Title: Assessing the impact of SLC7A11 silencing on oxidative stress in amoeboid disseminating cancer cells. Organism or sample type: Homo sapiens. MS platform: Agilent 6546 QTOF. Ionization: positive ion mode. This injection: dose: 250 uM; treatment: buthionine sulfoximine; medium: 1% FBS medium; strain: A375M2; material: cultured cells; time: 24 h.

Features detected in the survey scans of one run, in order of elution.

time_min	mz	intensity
9.12	215.138	2.0e4
9.12	169.133	1.9e4
9.12	155.117	1.7e4
9.12	479.024	1.3e4
9.12	281.080	1.3e4
9.12	685.386	8.9e3
9.12	409.203	8.9e3
9.12	144.101	8.5e3
9.12	141.065	7.8e3
9.12	654.988	7.4e3
9.12	633.004	7.3e3
9.12	501.006	6.9e3
9.12	443.054	6.7e3
9.12	521.305	6.7e3
9.12	441.065	5.8e3
9.12	463.048	5.5e3
9.12	155.081	5.3e3
9.12	349.067	5.1e3
9.12	311.107	5.1e3
9.13	882.564	2.7e4
9.13	275.145	2.3e4
9.13	441.787	2.3e4
9.13	171.112	8.5e3
9.13	372.258	8.3e3
9.13	133.085	5.6e3
9.13	134.099	5.3e3
9.15	365.155	2.7e4
9.15	344.226	2.7e4
9.15	510.249	6.7e3
9.17	223.141	1.2e4
9.17	230.889	5.7e3
9.18	239.966	1.0e4
9.18	414.839	7.3e3
9.18	453.316	7.3e3
9.18	254.185	6.6e3
9.18	128.070	6.4e3
9.18	282.892	5.8e3
9.18	600.345	5.5e3
9.18	379.233	5.3e3
9.18	572.858	5.1e3
